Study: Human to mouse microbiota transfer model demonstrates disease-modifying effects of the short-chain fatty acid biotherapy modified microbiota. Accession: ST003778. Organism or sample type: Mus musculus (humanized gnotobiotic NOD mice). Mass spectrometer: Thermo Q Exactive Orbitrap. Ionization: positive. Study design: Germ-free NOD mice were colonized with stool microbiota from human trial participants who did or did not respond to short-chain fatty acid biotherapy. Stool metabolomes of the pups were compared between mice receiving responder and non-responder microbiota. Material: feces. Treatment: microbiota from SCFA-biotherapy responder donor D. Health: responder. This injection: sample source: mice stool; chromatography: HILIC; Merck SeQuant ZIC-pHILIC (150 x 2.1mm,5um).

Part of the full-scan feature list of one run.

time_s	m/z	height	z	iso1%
222	295.1914	2.6e6	-	-
222	433.2416	2.2e6	-	-
222	277.1808	2.0e6	-	-
222	298.2733	2.0e6	-	-
222	553.3397	1.8e6	1	41
222	323.2585	1.7e6	-	-
222	488.9796	1.6e6	-	-
222	615.3393	1.3e6	-	-
222	503.6547	1.2e6	3	90
223	236.1134	5.2e6	-	-
223	300.2899	4.3e6	1	24
223	569.3364	3.6e6	1	39
223	275.2010	2.9e6	-	-
223	382.1688	2.4e6	-	-
223	482.2242	1.6e6	-	-
223	460.2442	1.6e6	-	-
223	473.3271	1.6e6	-	-
223	476.2399	1.5e6	-	-
223	159.0656	1.5e6	-	-
223	768.4759	1.4e6	-	-
223	489.2432	1.4e6	-	-
223	790.4901	1.3e6	-	-
223	155.1070	1.3e6	-	-
223	223.0970	1.1e6	-	-
223	349.2378	1.1e6	-	-
224	396.1479	4.5e6	-	-
224	702.4025	4.0e6	1	44
224	557.2971	3.9e6	1	42
224	431.3150	2.9e6	1	37
224	724.9530	1.5e6	-	-
224	514.3596	1.4e6	-	-
224	467.3037	1.3e6	-	-
224	571.3510	1.2e6	-	-
224	416.2159	1.2e6	-	-
224	577.3681	1.1e6	-	-
225	256.2639	5.2e6	1	21
225	501.3074	2.2e6	1	35
225	396.2745	1.8e6	-	-
226	287.2222	3.0e6	-	-
226	614.3855	1.7e6	-	-
226	550.3413	1.6e6	-	-
226	269.2117	1.5e6	-	-
227	334.2962	3.6e6	-	-
227	149.0237	1.7e6	-	-
227	490.2584	1.4e6	-	-
227	397.1514	1.2e6	-	-
227	223.1698	1.2e6	-	-
228	318.2730	4.2e6	-	-
228	316.3214	1.9e6	-	-
228	724.4511	1.7e6	-	-
228	305.2499	1.7e6	-	-
228	551.3073	1.7e6	-	-
228	343.2273	1.5e6	-	-
229	633.3531	2.5e6	1	44
229	498.2848	2.1e6	-	-
229	602.3097	1.5e6	-	-
229	294.2431	1.5e6	-	-
229	233.1746	1.4e6	-	-
229	259.1909	1.3e6	-	-
229	647.5101	1.3e6	-	-
230	518.3298	1.9e6	-	-
230	559.3126	1.6e6	-	-
230	666.4587	1.5e6	-	-
230	425.3060	1.2e6	-	-
231	489.3112	4.9e6	-	-
231	568.3416	4.3e6	-	-
231	872.5382	1.1e6	-	-
232	828.5152	1.3e6	-	-
232	592.3720	1.3e6	2	80
233	319.1906	2.9e6	1	31
233	158.1543	2.7e6	-	-
233	414.1943	2.3e6	-	-
233	680.4244	1.8e6	-	-
233	525.3765	1.5e6	-	-
234	587.3059	1.9e6	-	-
234	358.1321	1.7e6	-	-
234	378.2362	1.6e6	-	-
234	358.2701	1.5e6	-	-
234	549.2956	1.1e6	-	-
234	916.5683	1.1e6	-	-
235	523.3609	2.2e6	-	-
235	406.2338	1.8e6	-	-
235	89.0598	1.6e6	-	-
235	341.2108	1.2e6	-	-
236	462.2601	4.6e6	1	30
236	357.2632	1.7e6	-	-
237	524.3710	3.7e6	-	-
237	133.0861	2.6e6	-	-
237	145.1227	2.2e6	-	-
238	561.2921	3.0e6	1	37
238	228.1962	2.0e6	-	-
238	446.2292	1.4e6	-	-
238	464.2408	1.4e6	-	-
238	343.2845	1.3e6	-	-
238	380.1918	4.4e6	-	-
238	363.1661	3.0e6	-	-
238	525.2723	2.6e6	-	-
238	392.2185	2.2e6	-	-
238	401.2670	1.7e6	-	-
238	217.1076	1.7e6	-	-
